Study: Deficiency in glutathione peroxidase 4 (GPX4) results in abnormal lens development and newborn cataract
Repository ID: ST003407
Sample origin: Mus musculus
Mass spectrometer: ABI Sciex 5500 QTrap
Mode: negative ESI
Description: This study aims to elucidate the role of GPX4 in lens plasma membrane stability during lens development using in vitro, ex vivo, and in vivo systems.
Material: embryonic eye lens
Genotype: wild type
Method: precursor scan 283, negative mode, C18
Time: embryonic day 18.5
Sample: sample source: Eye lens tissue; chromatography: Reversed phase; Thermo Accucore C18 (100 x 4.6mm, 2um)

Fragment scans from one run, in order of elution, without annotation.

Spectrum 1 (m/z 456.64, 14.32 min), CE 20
+++ [> 50 %] | 396.95,436.90,456.90
++ [10–50 %] | 271.17,311.00,312.99,319.08,328.96,331.06,333.00,350.93,352.96,356.99,368.93,372.97,376.96,416.94
+ [≤ 10 %] | 217.00,300.95,337.06,344.98,348.94

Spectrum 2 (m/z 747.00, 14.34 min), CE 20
+++ [> 50 %] | 726.85,746.89
++ [10–50 %] | 255.20,386.94,416.95,438.90,452.92,456.96,481.00,502.92,522.86,526.95,542.90,546.87,606.94,626.90,646.87,666.83,686.89,687.35,706.90,747.33

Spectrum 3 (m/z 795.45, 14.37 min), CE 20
+++ [> 50 %] | 795.48
++ [10–50 %] | 511.21
+ [≤ 10 %] | 282.23,321.01,331.26,332.29,374.05,403.02,453.01,466.05,467.09,478.91,481.25,490.99,505.91,512.89,523.04,608.87,611.00,694.95,745.41,774.82

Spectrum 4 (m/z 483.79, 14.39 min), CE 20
+++ [> 50 %] | 483.96
++ [10–50 %] | 298.00,300.02,312.00,317.99,319.99,336.00,338.02,340.00,359.96,363.95,377.96,379.95,383.97,403.96,419.96,423.94,443.92,447.92,463.92
+ [≤ 10 %] | 357.98,375.96

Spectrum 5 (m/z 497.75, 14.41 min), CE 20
+++ [> 50 %] | 497.92
++ [10–50 %] | 313.98,334.04,351.95,358.03,369.95,373.94,377.95,397.96,417.90,437.91,457.89,477.92,497.38
+ [≤ 10 %] | 240.96,306.10,324.18,336.02,349.99,413.94,436.94,478.10

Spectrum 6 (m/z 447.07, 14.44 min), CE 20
+++ [> 50 %] | 386.95,446.92
++ [10–50 %] | 282.94,299.01,302.98,317.00,318.95,320.96,322.98,326.99,338.97,340.94,346.97,358.99,366.96,401.07,406.91,426.93
+ [≤ 10 %] | 301.01,342.92,360.95,362.97

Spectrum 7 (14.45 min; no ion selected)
+++ [> 50 %] | 448.60,747.76,774.76,807.76,833.42
++ [10–50 %] | 407.71,766.88

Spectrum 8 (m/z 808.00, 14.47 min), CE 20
+++ [> 50 %] | 255.21,462.80,647.90,747.43,748.47
++ [10–50 %] | 256.21,376.22,404.35,405.86,435.97,451.04,467.10,509.32,523.86,587.89,603.89,664.02,707.80,748.35,787.83
+ [≤ 10 %] | 255.45,767.82

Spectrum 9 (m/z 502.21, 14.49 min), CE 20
+++ [> 50 %] | 501.92
++ [10–50 %] | 298.00,317.97,337.94,345.91,354.94,357.97,361.91,366.07,381.92,397.97,401.94,421.93,437.94,441.90,461.93,481.97,484.04,502.45
+ [≤ 10 %] | 279.08,334.91,375.92

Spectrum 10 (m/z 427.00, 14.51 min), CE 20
+++ [> 50 %] | 426.91
++ [10–50 %] | 307.04,319.00,322.99,327.10,346.96,366.98,386.96,406.93
+ [≤ 10 %] | 145.07,235.05,283.02,298.96,300.96,302.97,320.94,331.17,342.93,358.93,361.05,378.95,387.42

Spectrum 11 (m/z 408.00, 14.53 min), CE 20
+++ [> 50 %] | 408.03
++ [10–50 %] | 307.96,328.00,347.95,367.96,387.93,388.19
+ [≤ 10 %] | 233.97,252.06,264.02,279.95,284.00,288.04,297.98,299.98,301.94,303.99,320.00,340.00,343.99,360.23,372.10

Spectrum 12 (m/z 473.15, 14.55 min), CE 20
+++ [> 50 %] | 473.18
+ [≤ 10 %] | 199.01,300.96,305.02,307.01,323.05,324.98,326.95,328.98,348.95,353.03,365.03,366.91,369.00,372.97,376.95,385.02,392.92,409.90,412.97,432.92,452.92
